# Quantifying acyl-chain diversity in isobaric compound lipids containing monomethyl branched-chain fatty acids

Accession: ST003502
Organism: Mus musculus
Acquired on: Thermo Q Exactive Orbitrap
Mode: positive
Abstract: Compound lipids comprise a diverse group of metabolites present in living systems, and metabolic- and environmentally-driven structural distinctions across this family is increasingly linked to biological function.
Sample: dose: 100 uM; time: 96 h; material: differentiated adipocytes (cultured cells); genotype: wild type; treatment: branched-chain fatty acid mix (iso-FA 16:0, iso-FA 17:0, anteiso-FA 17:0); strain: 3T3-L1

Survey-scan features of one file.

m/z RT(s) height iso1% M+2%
884.8211 1657 1.9e6 72 24
890.8149 1657 1.8e6 58 -
565.5518 1657 1.5e6 44 10
832.7367 1657 1.5e6 56 -
860.7696 1657 1.3e6 57 -
549.4877 1657 1.2e6 33 -
732.5528 1657 1.2e6 40 -
780.7071 1657 8.9e5 58 -
760.5842 1657 7.4e5 65 -
902.8146 1657 7.3e5 67 -
782.7223 1657 6.7e5 49 -
746.5679 1657 6.6e5 - -
888.7992 1657 6.6e5 - -
613.5704 1657 6.4e5 53 15
905.8340 1657 5.8e5 - -
766.6912 1657 5.6e5 58 -
827.7094 1657 5.1e5 - -
804.7075 1657 5.0e5 - -
664.4576 1657 4.8e5 - -
790.6912 1657 4.6e5 - -
778.6912 1657 4.5e5 49 -
844.7385 1657 4.0e5 - -
758.5690 1657 3.7e5 - -
768.7058 1657 3.6e5 - -
853.7268 1657 3.6e5 - -
764.6756 1657 3.4e5 - -
547.4713 1657 3.2e5 - -
793.7641 1658 3.4e6 52 16
880.8689 1658 1.6e6 59 18
894.8846 1658 1.3e6 59 23
866.8531 1658 1.1e6 53 17
839.8234 1658 9.7e5 36 -
369.3511 1658 7.5e5 29 -
831.7200 1658 6.6e5 - -
853.8396 1658 6.6e5 32 -
807.7795 1658 3.1e5 - -
961.8941 1659 4.7e5 - -
509.4927 1659 3.9e5 38 -
988.9259 1660 3.1e5 66 -
937.8195 1661 1.1e6 82 28
